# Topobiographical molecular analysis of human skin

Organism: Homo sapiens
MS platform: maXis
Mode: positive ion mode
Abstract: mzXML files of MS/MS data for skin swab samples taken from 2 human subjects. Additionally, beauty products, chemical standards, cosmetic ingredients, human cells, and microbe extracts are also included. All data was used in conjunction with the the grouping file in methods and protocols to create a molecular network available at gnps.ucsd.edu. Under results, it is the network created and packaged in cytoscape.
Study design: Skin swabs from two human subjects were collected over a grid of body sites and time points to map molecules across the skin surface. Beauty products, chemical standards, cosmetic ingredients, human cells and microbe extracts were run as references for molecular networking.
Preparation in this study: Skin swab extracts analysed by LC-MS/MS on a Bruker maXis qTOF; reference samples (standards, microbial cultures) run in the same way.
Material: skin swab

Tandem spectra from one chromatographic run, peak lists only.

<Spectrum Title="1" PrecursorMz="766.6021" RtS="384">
<mass>763.3464 762.9510 762.3305 712.3845 678.3431 597.7969 587.2651 565.2623 562.3398 529.3383 527.2178 485.2898 433.2072 366.1438 353.2147 304.1860 280.1758 266.1773 251.1491 238.9889 223.1565 221.1501 209.1098 135.0777 133.0868 129.0887 123.0789 102.0669</mass>
<relInt>4794 6459 10000 4583 5835 4583 5417 5417 5000 5624 4583 5000 5206 4794 8335 4583 8124 6041 5206 5000 5206 4794 5206 5417 4794 6248 5000 4794</relInt>
</Spectrum>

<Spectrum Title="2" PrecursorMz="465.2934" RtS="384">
<mass>463.7646 463.2993 445.3631 440.1501 403.3237 386.2928 385.2937 371.3479 365.1705 365.1439 345.2069 288.1528 286.9828 283.1814 277.1753 275.1993 267.1741 210.0654 192.1507 186.1214 184.0439 167.9832 166.0842 163.0743 144.0734 133.0885 131.0912 113.0903</mass>
<relInt>825 1453 759 726 693 2410 10000 825 924 693 693 759 726 792 693 693 792 759 858 726 693 726 924 759 660 726 693 1056</relInt>
</Spectrum>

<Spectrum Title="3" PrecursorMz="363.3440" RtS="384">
<mass>361.2350 349.2045 341.2470 323.1969 301.1041 290.0291 267.2255 255.1256 243.0973 223.1327 209.1299 205.1835 195.1223 164.0800 163.0770 159.0270 107.0888 106.0338 105.0324</mass>
<relInt>2451 2059 2549 2451 2354 2354 4314 1863 1372 2157 2255 2059 2451 10000 6177 2549 2354 5884 5488</relInt>
</Spectrum>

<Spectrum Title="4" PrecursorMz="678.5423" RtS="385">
<mass>663.4623 662.4572 661.4498 622.7478 543.3223 535.3043 521.2674 516.3762 457.7423 453.2738 406.1596 402.7088 366.1393 365.1353 364.2514 338.1054 337.2222 337.1049 272.1369 188.1013 177.1138 163.0760 155.0924 135.1169 133.0853 130.0325 100.0998 91.9533</mass>
<relInt>326 724 1027 314 302 290 326 290 290 290 314 326 1957 10000 386 930 302 4373 338 338 350 483 338 290 507 290 326 302</relInt>
</Spectrum>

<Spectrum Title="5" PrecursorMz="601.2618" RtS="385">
<mass>598.2926 594.4069 583.4694 532.2102 505.2987 502.8167 500.7323 472.3051 390.2381 366.1378 365.1359 330.1253 307.2313 302.1503 285.1634 276.1466 267.0668 264.0244 221.1368 191.0882 178.1176 177.1069 165.0888 164.0761 163.0742 137.1352 133.0829 111.0796</mass>
<relInt>2978 3691 2856 3096 2738 4762 2619 2619 2856 6549 10000 3453 2738 2978 2856 2738 2738 2738 2978 3215 2619 2500 2738 3096 2619 2978 2978 3096</relInt>
</Spectrum>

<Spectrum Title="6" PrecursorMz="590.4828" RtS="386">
<mass>588.3723 575.3911 574.4028 573.3954 516.8188 483.7838 465.1612 433.3228 337.1052 328.7177 320.7599 318.2082 291.2312 283.1749 265.1821 254.1355 233.0622 230.1517 191.1074 183.0336 179.1300 177.1115 165.0930 159.1322 148.1106 146.0850 133.0852 118.0771</mass>
<relInt>1290 2303 2764 10000 1105 1152 1198 1336 1566 1475 1105 1244 2535 1152 1244 1105 1152 1290 1244 1152 1105 1889 1935 1475 1475 1105 2903 1843</relInt>
</Spectrum>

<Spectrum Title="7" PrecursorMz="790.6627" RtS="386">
<mass>788.5726 787.4384 782.0101 773.5584 772.5491 772.3652 771.5247 758.4809 731.3213 602.9655 584.2597 543.7579 492.2347 474.9640 474.0241 455.3121 449.2484 447.3581 441.2584 353.2174 241.0958 240.1058 221.1381 217.1147 206.0729 177.0497 167.0900 140.0329</mass>
<relInt>7464 3651 3811 10000 4921 3334 3492 3492 3334 3811 3334 3334 3811 3176 3334 4286 3811 3176 3492 3176 4605 5082 3176 3334 3651 3176 3651 4286</relInt>
</Spectrum>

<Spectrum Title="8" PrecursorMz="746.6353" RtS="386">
<mass>744.5447 731.5278 730.5275 729.5441 724.6208 714.4445 622.2564 545.8138 500.2561 455.9020 400.7360 397.2608 387.2624 365.1170 359.2669 329.1000 317.7968 306.1657 298.7382 281.2483 261.1085 259.1424 221.1352 198.7831 175.0986 165.0836 134.0880 133.0826</mass>
<relInt>10000 6226 6414 9808 5280 4339 4339 5845 5657 4339 4151 4151 4339 4339 4339 4151 6791 5280 5280 8678 4339 4527 4527 5092 5657 4339 4151 6038</relInt>
</Spectrum>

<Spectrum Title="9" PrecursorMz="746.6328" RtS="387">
<mass>744.5450 730.5386 729.5324 727.5125 664.9604 626.8926 616.5705 506.7208 475.2890 471.0030 445.2956 432.9586 421.2355 399.2487 393.2288 365.1415 349.2079 328.2276 311.2101 281.1616 274.1281 227.0553 222.1387 221.1409 177.1098 133.0817 107.9671 101.0529</mass>
<relInt>10000 2802 2881 3761 1840 1920 1840 1840 2721 1840 1840 1681 1761 1761 1920 2721 2240 2161 1681 1761 2081 1681 1681 1681 2960 1920 3201 2081</relInt>
</Spectrum>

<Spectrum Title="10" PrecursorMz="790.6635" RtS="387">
<mass>788.5679 773.5592 761.8414 749.9243 701.2776 613.3557 584.2673 581.7797 541.5809 507.2760 486.2886 468.2281 461.2285 448.2417 425.9415 412.2651 397.2528 382.9236 307.2416 265.1545 233.0748 221.1322 190.1219 189.0952 180.0973 133.0894 126.1373 119.0904</mass>
<relInt>10000 4584 3057 3335 3752 3473 2918 3057 3473 3611 2918 3195 3611 3057 3335 3195 3195 2918 3057 5419 3057 3473 3611 3473 3752 2918 3057 2918</relInt>
</Spectrum>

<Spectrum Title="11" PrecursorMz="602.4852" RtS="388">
<mass>600.8801 600.7266 600.3754 598.5209 596.8909 594.9299 594.4154 593.9186 580.8593 579.7002 576.1582 547.2640 487.2756 479.1668 436.7192 381.0927 367.1487 366.1393 365.1374 364.7835 337.1076 326.0411 289.1546 261.1073 234.0807 233.0811 175.0973 133.0940</mass>
<relInt>4737 1776 6511 1579 2434 1907 2895 3552 1579 1579 1710 1579 1579 2434 1776 6708 1907 3093 10000 1710 2500 1644 2368 6383 2302 4078 1644 1710</relInt>
</Spectrum>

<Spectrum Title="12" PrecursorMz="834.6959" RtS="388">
<mass>832.5883 818.6039 817.5917 801.5526 791.3613 739.6254 675.9263 671.7766 671.4416 664.9245 659.9196 625.8227 599.2654 531.2701 445.2872 428.2015 336.1822 307.1650 294.2088 280.1656 269.2514 211.1473 197.0767 189.1280 149.0559 135.0938 121.1059 113.1346</mass>
<relInt>10000 2875 3876 2749 2625 2749 3499 3876 2749 2999 2749 2875 3125 2625 2625 3125 2749 3249 2625 2875 2625 3125 2749 3125 2749 2875 2875 2875</relInt>
</Spectrum>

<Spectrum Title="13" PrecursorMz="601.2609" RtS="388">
<mass>598.4025 596.3881 594.9077 594.4151 593.9173 503.3053 502.8120 373.1277 366.1363 365.2045 365.1366 345.2400 315.0594 295.6846 294.7105 286.1850 283.2594 276.1499 261.1080 254.1387 245.1354 210.1207 199.1253 188.1067 177.1164 175.0831 163.0753 133.0852</mass>
<relInt>2241 1839 1494 2356 5345 1494 1896 1781 3389 1437 10000 1437 1494 1494 1494 1552 2874 1494 2356 1379 1494 1723 1437 1552 3907 1608 2412 3160</relInt>
</Spectrum>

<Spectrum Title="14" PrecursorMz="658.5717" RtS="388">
<mass>656.4982 642.4827 641.4850 619.3832 597.4563 561.8446 517.7144 483.2855 465.3972 459.2773 423.3194 366.1391 365.1312 364.7715 342.7655 333.2286 320.7564 313.8394 309.1931 265.1548 254.1482 239.1496 227.1692 178.9957 177.1131 166.0918 163.0783 133.0871</mass>
<relInt>10000 3578 7790 2315 2947 2630 2420 2737 2947 4736 2630 3368 5475 2210 4210 2842 2525 2525 2315 2315 2315 2525 2525 2315 3683 2525 2420 5895</relInt>
</Spectrum>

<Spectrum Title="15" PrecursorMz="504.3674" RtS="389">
<mass>504.3700 489.3496 486.3507 485.3475 484.3701 477.2375 425.3653 424.3654 409.3419 408.3424 407.3373 406.7466 403.2037 383.3440 365.1513 359.2047 335.2626 309.1861 247.1631 239.1502 209.1125 177.1476 177.1126 163.0223 159.0269 155.0998 133.0833 132.9508</mass>
<relInt>1553 947 1895 3105 909 947 2727 6934 1250 6514 10000 947 909 985 1099 2311 947 1136 947 1477 947 909 1212 871 871 1023 1250 985</relInt>
</Spectrum>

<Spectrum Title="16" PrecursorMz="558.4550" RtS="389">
<mass>556.8546 556.4338 556.3547 555.9032 555.7626 555.3758 554.3779 552.8636 550.8943 550.3894 550.2346 549.8902 527.3021 515.2787 509.2844 476.8553 384.2438 332.6807 271.1668 261.1032 257.2577 227.2441 199.1281 161.2108 157.0846 133.0846 103.0716 102.0688</mass>
<relInt>5147 2914 7381 4274 2720 2622 3980 3788 2622 10000 2428 9029 2428 2428 2331 2914 2428 2524 2524 3690 2914 2331 4857 2428 2524 3593 2622 2524</relInt>
</Spectrum>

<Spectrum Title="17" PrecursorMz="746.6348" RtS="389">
<mass>744.5432 731.5151 730.5342 729.5439 727.5204 612.8783 587.4094 547.3369 478.2545 453.2950 441.1411 401.1661 383.1533 367.2669 353.2279 345.2252 315.2910 299.2402 295.1955 271.2657 265.1628 245.0389 207.0990 177.1137 147.0985 133.0874 118.0793 105.0716</mass>
<relInt>10000 2391 3151 4673 5757 2391 2391 3804 2282 2282 2282 2282 2282 2718 6193 2718 2933 3260 2282 2500 2282 2282 2282 4020 5327 3804 2282 2500</relInt>
</Spectrum>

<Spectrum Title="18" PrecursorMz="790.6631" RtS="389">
<mass>788.5684 773.2996 771.5483 683.2714 678.2806 657.9191 637.3608 591.3967 591.3531 495.8145 491.7850 480.9542 453.2314 393.2013 377.7470 365.1285 325.1048 285.2070 265.1583 242.9642 233.0647 219.1116 183.1090 133.0857 128.0606 125.1366 114.0926 97.0655</mass>
<relInt>10000 3733 2985 4777 2985 4328 2985 3583 3882 3434 3284 4029 3583 2985 2985 3135 3135 3284 4179 3434 2985 4029 3135 3284 3284 3135 3733 3583</relInt>
</Spectrum>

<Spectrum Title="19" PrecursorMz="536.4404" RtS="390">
<mass>534.8493 534.3314 533.8583 532.8686 531.3299 530.8524 530.3540 529.8817 529.3892 528.8774 528.3768 527.8748 431.8259 375.2008 349.2675 347.2416 327.0869 295.6909 276.1566 275.8989 265.1693 227.2532 221.1391 183.2167 144.0757 133.0863 117.0939 102.0740</mass>
<relInt>3011 9489 1667 1603 1538 1987 5065 1538 1795 2115 9101 10000 1603 2500 1667 1667 1603 1475 1538 1475 1475 1475 2435 1538 1603 4806 1538 1795</relInt>
</Spectrum>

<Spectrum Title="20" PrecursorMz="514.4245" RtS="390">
<mass>512.8245 512.3208 512.0074 509.3401 508.8388 508.3358 506.9404 506.8635 506.6640 506.3622 505.8622 502.3353 497.3344 495.3923 494.8189 414.7631 406.7369 387.2899 365.9155 353.2250 345.7242 301.2109 271.0261 210.1230 177.1137 146.0947 133.0832 124.0779</mass>
<relInt>2095 1982 698 1307 2095 1374 789 1577 811 4595 10000 834 1127 608 744 1531 631 991 608 879 608 1081 586 586 1036 586 2658 653</relInt>
</Spectrum>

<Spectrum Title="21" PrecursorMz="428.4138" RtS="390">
<mass>389.0567 388.6725 369.2975 353.2175 339.3286 329.1845 318.1916 317.0920 301.7426 265.1730 228.2344 221.1368 205.1948 199.0468 189.0406 188.1122 181.1555 178.1096 177.1159 166.0882 157.1021 149.1360 149.0511 133.0869 129.0774 128.9803 119.0861 113.9759</mass>
<relInt>10000 8466 6668 5130 5897 9486 6154 5387 7182 5644 7953 5897 6411 5897 5897 5644 5130 5130 5130 6925 5387 6668 5130 10000 5644 5897 6925 5387</relInt>
</Spectrum>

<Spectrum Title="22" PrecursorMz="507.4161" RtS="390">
<mass>505.8575 505.3494 504.9591 501.8395 501.3287 500.8648 500.3497 499.8661 499.3542 498.8535 497.3471 429.3173 424.3615 417.7386 414.7658 407.3346 407.2623 406.2440 337.1002 323.2290 315.2959 271.2585 254.1451 221.1393 188.1055 177.1137 133.0869 90.0584</mass>
<relInt>10000 1839 1415 1650 2688 1320 1274 2547 7076 9622 2263 2593 1745 1934 1886 1368 1557 5281 1462 1226 1320 1368 1320 2405 1226 1839 3727 1226</relInt>
</Spectrum>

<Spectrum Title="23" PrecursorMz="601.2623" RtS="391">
<mass>598.7060 596.9091 596.3951 594.9377 593.9135 583.4615 503.3241 479.1549 415.2517 381.0855 366.1459 365.1374 320.7447 309.1880 287.6837 261.1092 252.1637 233.0758 230.1563 221.1344 199.1237 188.1340 177.1140 166.0790 155.0973 149.0647 133.0854 103.0535</mass>
<relInt>2583 2417 3918 2417 6832 4833 3751 2417 6166 3249 4334 10000 2333 3751 2500 4251 3585 5167 2333 4084 3668 2500 5083 2417 2250 3585 5666 2250</relInt>
</Spectrum>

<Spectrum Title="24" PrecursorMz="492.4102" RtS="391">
<mass>490.8103 490.3100 487.3259 486.8254 486.3275 484.8475 484.3539 483.8512 475.3468 455.2656 413.2792 410.9663 395.7268 392.7495 384.7306 383.7567 337.1110 333.1921 331.7095 298.1768 243.1518 221.1406 183.2193 133.0868 125.0633 124.0779 113.0712 102.0668</mass>
<relInt>2854 4546 985 1364 4294 2727 4824 10000 758 682 783 732 707 1540 657 732 1086 808 657 783 935 959 758 2172 732 1793 758 682</relInt>
</Spectrum>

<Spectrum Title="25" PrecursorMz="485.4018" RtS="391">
<mass>483.8471 483.7892 483.4064 483.3013 482.4051 479.8194 479.3231 478.9591 477.8407 477.3447 476.8410 475.8365 475.3405 468.3335 465.3729 401.1663 395.7258 395.2291 392.7496 384.2254 383.1482 375.2055 371.4014 328.1737 295.6955 273.6938 177.1142 133.0860</mass>
<relInt>8486 3646 4149 1949 8552 4149 8677 2138 5532 7987 10000 3459 3394 2704 2012 2075 3898 5029 2955 2893 2138 1949 1949 1949 2704 2325 3773 2641</relInt>
</Spectrum>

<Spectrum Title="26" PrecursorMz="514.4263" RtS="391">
<mass>512.4209 512.3248 508.8330 508.3419 507.3710 506.8603 506.5778 506.3646 505.8615 495.5091 495.2922 477.3330 453.2986 444.9644 444.2642 417.2442 342.7581 327.2000 299.1783 284.1402 271.2599 221.1369 177.1079 165.1195 134.0847 133.0827 102.0648</mass>
<relInt>2146 3562 2000 4047 2292 3512 2634 5659 10000 1171 1219 1560 1512 1219 1415 1268 1171 1171 1560 1219 1659 2342 1659 1415 1171 1756 1463</relInt>
</Spectrum>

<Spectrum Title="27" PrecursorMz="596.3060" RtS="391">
<mass>594.3467 593.3452 517.3674 513.3038 494.8056 472.3202 415.2629 413.1597 399.1466 370.1332 369.1336 342.1012 341.1014 284.1469 221.1156 195.1249 194.0866 193.1635 193.0859 165.0862 164.0784 163.0751 150.0624 149.8970 149.0594 133.0870 106.0370 105.0347</mass>
<relInt>764 955 859 645 1050 620 787 907 1432 931 668 1647 3818 668 1432 978 668 620 3508 787 1837 10000 859 668 6685 1719 931 3484</relInt>
</Spectrum>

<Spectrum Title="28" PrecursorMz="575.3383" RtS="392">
<mass>573.3994 517.4837 483.8058 471.3311 457.5041 455.3292 433.6955 365.1348 361.2030 338.1062 337.1047 295.6909 282.1561 275.1958 261.1098 251.1710 233.0962 221.1190 215.1329 210.1234 206.9302 205.0097 168.0295 163.0742 149.0594 133.0764 105.0360 95.0835</mass>
<relInt>5758 2324 2828 3131 2625 5250 2324 7172 2525 3738 8688 2324 2828 2424 10000 2525 2525 2928 2727 2525 2525 2324 2928 9295 5152 2424 3738 2525</relInt>
</Spectrum>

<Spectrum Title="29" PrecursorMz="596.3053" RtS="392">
<mass>518.3729 517.3661 513.4299 503.3028 484.7729 472.3178 415.2609 399.1405 362.2354 345.2548 342.1027 341.1057 271.2566 265.1660 243.1502 222.1193 221.1166 195.0916 193.0845 180.1080 177.1113 164.0770 163.0749 150.0649 149.0593 133.0848 106.0368 105.0332</mass>
<relInt>831 2854 859 997 776 803 859 1385 803 886 1136 2854 831 1246 803 1329 2771 776 3545 859 1274 1552 10000 1495 6592 1136 1718 6758</relInt>
</Spectrum>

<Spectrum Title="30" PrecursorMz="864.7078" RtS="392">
<mass>862.6149 861.6117 848.6023 847.5951 795.5297 740.8374 695.4507 691.3198 653.3879 637.3809 627.1866 621.7508 615.8057 601.9506 567.2587 526.6470 441.2625 436.2458 379.2247 330.2047 324.7966 295.0553 243.1068 213.2153 183.1171 133.0835 132.1039 111.0925</mass>
<relInt>8596 5200 10000 5000 5400 5000 4800 4600 4400 4200 4400 5600 4000 4000 4800 4200 4200 4000 4000 4200 4400 4000 4000 4000 4200 4600 5800 4000</relInt>
</Spectrum>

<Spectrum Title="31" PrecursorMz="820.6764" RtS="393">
<mass>818.5854 818.1716 817.5860 804.5695 803.5712 759.5440 635.3646 629.8984 596.2906 573.3414 472.2986 441.2690 323.1968 301.2856 271.2623 265.1678 257.2492 245.1417 221.1360 213.2212 184.2165 177.1106 163.0844 133.0854 121.1016 117.0910 113.1305 107.0826</mass>
<relInt>5114 1985 6871 6795 10000 2137 2062 2597 1756 2749 1756 3206 2062 2443 3512 1985 2825 1833 4428 1908 1756 6642 1833 8247 1756 2520 1756 1908</relInt>
</Spectrum>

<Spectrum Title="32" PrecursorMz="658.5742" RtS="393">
<mass>656.4956 643.4966 642.5720 642.4842 641.4857 626.3913 509.2575 441.2728 440.1959 392.2517 362.7276 315.2961 309.1925 295.7149 265.1623 251.0797 221.1427 213.1312 177.1120 144.0757 141.1622 139.0793 134.0881 133.0861 115.8558 113.1393 107.0847 102.0668</mass>
<relInt>1846 1803 1202 2318 10000 1631 1159 1417 1288 1073 1159 1460 1760 1288 2276 1159 2018 1030 2104 1159 1073 1202 1116 2404 1073 1116 1202 1417</relInt>
</Spectrum>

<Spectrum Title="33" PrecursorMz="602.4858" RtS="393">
<mass>596.8945 596.3877 594.4290 594.4019 593.9147 519.3587 517.3651 426.2701 381.0961 375.2047 365.1350 337.0970 333.1964 314.9077 289.1570 287.1444 261.1108 233.0835 221.1346 188.0959 177.1141 155.0998 133.0854 124.0868 121.0250 102.0688</mass>
<relInt>1421 1526 2264 1842 6633 1474 1948 1368 4736 1421 10000 1895 1316 1474 1842 1526 3843 2054 2000 1579 2736 1421 9896 1474 1368 1421</relInt>
</Spectrum>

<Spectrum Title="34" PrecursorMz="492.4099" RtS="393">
<mass>487.3247 486.8246 486.3273 485.8474 484.8517 484.3504 483.8491 475.8833 475.3296 472.3065 452.0471 395.7259 395.2231 393.2503 392.7476 384.7364 384.2455 375.2031 364.2515 320.7534 319.1560 272.2583 254.1381 159.1122 150.0651 134.0881 133.0851 102.0668</mass>
<relInt>671 1965 4229 671 1542 4727 10000 647 1094 671 696 1393 1940 1119 1940 895 696 1070 647 696 696 1144 696 647 647 1045 2986 696</relInt>
</Spectrum>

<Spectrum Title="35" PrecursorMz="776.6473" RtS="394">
<mass>774.6058 774.5540 773.5611 771.7468 760.5399 759.5432 673.9379 646.3273 634.6130 621.3196 615.9292 471.8062 441.2634 432.2434 309.1943 302.2790 275.1497 270.0188 265.1638 264.1472 261.0700 257.2526 221.1369 177.1116 175.0983 165.0939 133.0835 105.0676</mass>
<relInt>4174 3598 4463 1872 4821 10000 2014 1799 1727 1872 1872 2014 2591 1727 2662 1872 2231 1727 2591 1727 1872 2591 2879 3166 1727 1799 6188 1942</relInt>
</Spectrum>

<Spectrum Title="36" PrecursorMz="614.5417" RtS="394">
<mass>612.4717 604.3776 598.4601 597.4583 595.2762 593.8730 585.3585 582.3667 462.3055 450.2817 415.2516 371.2202 339.7170 338.1247 337.1013 327.1967 316.2924 315.2867 271.2624 266.1740 265.1675 236.1570 227.2322 221.1400 199.1270 189.0445 177.1120 133.0849</mass>
<relInt>1867 1166 4901 10000 966 833 866 900 1000 866 3199 1133 933 866 933 1033 1500 1800 1833 833 1267 866 900 1367 866 933 2766 1434</relInt>
</Spectrum>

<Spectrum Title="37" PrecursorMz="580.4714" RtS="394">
<mass>577.4088 574.8816 574.3775 573.1938 572.4055 571.9010 569.3099 544.3239 521.3174 481.2901 428.2058 419.2334 375.2008 366.1395 337.1052 335.1660 333.1860 248.1739 234.1599 222.1417 221.1383 177.1100 146.0947 144.0793 133.0870 124.0813 111.0842 102.0668</mass>
<relInt>3771 2742 3141 1600 3827 10000 2227 1428 1485 2456 1485 1999 2970 2057 1600 1542 2914 1542 1428 1371 2057 2227 1371 1542 2857 1371 1542 1771</relInt>
</Spectrum>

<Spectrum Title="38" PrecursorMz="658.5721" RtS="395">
<mass>656.5028 643.4979 642.4883 641.4817 638.4255 562.4018 561.4036 560.8649 543.3687 459.2814 451.3228 415.2604 355.2121 349.1673 292.1119 287.0097 277.0925 276.1896 272.2648 271.2653 265.1741 262.1442 251.0774 221.1402 189.0376 179.0928 177.1080 133.0853</mass>
<relInt>1474 1538 5514 10000 1474 3975 7950 1474 1538 3525 1474 1795 1411 1474 1538 1474 2052 1474 1538 2116 1411 1411 1474 2884 1411 1538 2307 2757</relInt>
</Spectrum>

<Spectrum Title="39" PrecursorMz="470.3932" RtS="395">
<mass>465.3114 464.8145 464.3149 463.3420 462.8408 462.3383 461.8354 453.8297 453.3201 450.2944 373.7188 373.2103 371.2330 370.7404 362.2201 340.2192 323.8871 315.2930 307.1619 287.1445 286.1312 277.0913 243.1534 240.1244 234.0728 221.1366 155.1048 144.0733</mass>
<relInt>1072 3057 5898 697 2467 4746 10000 1180 1019 724 1180 3298 1099 1313 1743 1019 938 911 724 965 697 1046 697 778 697 938 804 751</relInt>
</Spectrum>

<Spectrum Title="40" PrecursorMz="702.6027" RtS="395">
<mass>700.5062 688.5122 687.5172 686.5141 685.5096 642.5030 606.4301 605.4236 509.4057 504.3110 503.2984 441.2017 379.8638 365.1352 359.3175 344.1584 310.1918 309.1890 287.1747 271.2616 266.1699 265.1637 221.1383 205.1492 195.1221 177.1092 133.0855 117.0939</mass>
<relInt>1269 668 2116 5523 10000 668 869 802 1002 802 869 668 646 3362 1047 735 713 1002 623 757 1025 2226 1537 668 1025 2138 2049 1447</relInt>
</Spectrum>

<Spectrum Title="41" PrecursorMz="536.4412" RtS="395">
<mass>533.3908 531.3541 530.8561 530.3562 529.3387 528.8808 528.3755 527.8745 516.8145 481.2551 457.2362 448.2461 439.2462 437.2703 436.7700 428.2621 403.3514 377.2164 345.2416 333.1917 315.2813 221.1338 199.0944 177.1126 168.8475 166.0867 134.0898 133.0870</mass>
<relInt>1433 1911 2994 3600 860 3791 10000 8251 860 1179 956 892 1593 2643 3026 1274 956 924 924 1593 1497 924 1433 1051 1019 924 956 2771</relInt>
</Spectrum>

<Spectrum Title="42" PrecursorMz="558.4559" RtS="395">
<mass>556.4339 556.0157 552.8766 552.3615 551.8792 550.8908 550.3913 549.8892 525.2790 461.2662 459.2905 458.7874 450.7885 387.3055 375.2008 331.2136 321.2409 298.1715 199.0935 177.1118 163.0732 133.0847 131.0707 127.1487 124.0771 102.0688 89.0581</mass>
<relInt>2019 1364 3232 3081 1919 3485 6060 10000 1616 2526 1364 2172 1364 1616 1565 1364 1364 1364 2019 2727 3232 2071 1869 2223 2777 2373 1666</relInt>
</Spectrum>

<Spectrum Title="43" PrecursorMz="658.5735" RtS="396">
<mass>656.9026 643.4909 642.4852 641.4825 597.4474 562.4022 561.3952 494.5447 491.4235 459.2786 397.2401 371.2216 353.2018 315.2856 315.1970 309.1923 283.2645 271.2681 265.1606 227.2336 222.1405 221.1369 178.1149 177.1129 171.1158 134.0951 133.0852 116.8402</mass>
<relInt>594 1051 3700 10000 639 1301 3676 571 617 2192 708 594 1051 822 708 982 594 708 936 959 822 1804 571 2991 594 617 2215 639</relInt>
</Spectrum>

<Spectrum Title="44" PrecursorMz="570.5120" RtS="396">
<mass>555.4238 554.4314 553.4299 549.3920 538.3481 505.2495 492.7599 489.7588 480.7362 371.2298 353.2175 337.1062 316.2958 315.2929 305.8145 284.1435 272.2692 265.1673 256.9676 237.1419 227.1003 205.1483 183.2059 177.1112 166.0995 153.0738 133.0850 111.1198</mass>
<relInt>1442 4616 10000 1250 1490 1202 1346 1202 1250 4472 2548 2068 1876 1972 1202 1538 1394 1298 1202 1490 1346 1202 1876 2548 1442 1779 4328 1298</relInt>
</Spectrum>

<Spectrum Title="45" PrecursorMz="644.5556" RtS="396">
<mass>642.4911 642.3707 641.4838 637.9356 629.4800 628.4691 627.4650 583.4394 562.3971 561.4050 460.2816 459.2792 365.1342 316.2980 309.1910 301.2712 272.2717 271.2563 265.1594 257.2503 249.1708 221.1387 213.2199 177.1127 169.1928 149.0573 133.0861 131.0706</mass>
<relInt>3486 1501 2575 1475 1206 4318 10000 858 1287 912 1180 3539 858 965 2601 2467 1019 1287 885 1475 939 3782 1529 3782 965 1126 4986 1099</relInt>
</Spectrum>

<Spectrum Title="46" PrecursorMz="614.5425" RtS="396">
<mass>612.4762 599.4595 598.4580 597.4581 582.3640 538.6651 536.6181 509.3989 415.2501 399.3591 397.2538 350.0110 328.2025 327.2034 316.2927 315.2886 309.1815 298.1659 271.2628 265.1628 227.2411 221.1373 177.1145 173.1525 161.1123 161.0694 133.0851 117.0922</mass>
<relInt>814 1024 4619 10000 682 682 682 1181 2598 1207 892 682 1024 866 1470 1207 761 682 2204 1759 709 2729 1968 1102 1076 866 2178 656</relInt>
</Spectrum>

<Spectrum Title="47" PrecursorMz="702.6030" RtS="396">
<mass>700.9303 700.7197 688.5359 686.5115 685.5117 672.7716 641.4846 607.4375 606.4260 605.4257 587.4041 579.4418 523.1393 504.2991 503.3056 485.3026 365.1355 350.0854 343.1567 315.2823 268.1824 265.1635 236.1294 221.1385 209.0090 189.0445 161.1224 133.0898</mass>
<relInt>663 689 765 3673 6532 689 689 714 3393 10000 969 714 663 944 791 638 3751 740 765 1581 1071 842 740 867 612 1174 638 1429</relInt>
</Spectrum>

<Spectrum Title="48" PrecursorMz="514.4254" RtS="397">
<mass>512.4136 511.4106 508.8403 508.3394 506.8654 506.3625 505.8618 497.6846 497.3497 495.4094 419.2178 417.7347 417.2370 415.2665 414.7620 407.2462 406.2465 361.7284 349.1857 342.7668 333.1848 331.1796 315.2856 221.1372 177.1106 144.0780 134.0871 133.0845</mass>
<relInt>1159 563 3925 4472 2318 4041 10000 546 1458 546 563 1275 1855 1076 2881 696 844 761 761 613 1076 696 745 679 993 563 761 3244</relInt>
</Spectrum>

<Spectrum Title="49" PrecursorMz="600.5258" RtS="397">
<mass>598.4653 597.4519 596.3972 594.4167 593.9026 585.4514 584.4438 583.4413 502.8127 416.2564 415.2559 397.2478 371.2174 365.1367 363.3133 353.2126 315.2865 309.1933 301.2744 265.1656 258.2475 257.2504 221.1409 183.2080 177.1097 169.1948 161.1158 133.0861</mass>
<relInt>1050 1050 605 640 854 1548 4269 10000 587 1174 747 676 587 1708 640 605 640 1441 1939 961 1067 1103 1192 1067 1743 569 640 2491</relInt>
</Spectrum>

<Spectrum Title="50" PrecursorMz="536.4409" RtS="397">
<mass>534.8754 533.3850 531.3528 530.8581 530.3494 529.8687 528.8864 528.3776 527.8751 527.7315 516.3261 511.0313 439.2568 437.2695 436.7719 428.7613 386.2145 377.2133 347.1378 337.1083 331.2895 315.2969 309.1898 249.1489 221.1425 177.1095 142.0850 133.0848</mass>
<relInt>716 946 1866 3579 3247 818 2480 4680 10000 716 1227 793 1150 1329 1790 1150 690 1023 716 1457 844 767 895 690 921 1201 741 2251</relInt>
</Spectrum>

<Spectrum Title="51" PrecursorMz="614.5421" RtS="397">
<mass>599.4663 598.4620 597.4570 553.4194 516.8174 509.3878 416.2550 415.2523 371.2208 353.2133 337.0977 327.1965 316.2896 315.2888 309.1945 283.1801 271.2631 265.1650 254.1483 233.0780 231.1988 227.2351 221.1381 177.1133 173.1511 133.0849 115.1122 103.0717</mass>
<relInt>1547 3708 10000 575 422 409 512 3593 422 460 882 537 486 1649 716 512 498 512 575 639 498 473 1240 1893 550 1918 498 626</relInt>
</Spectrum>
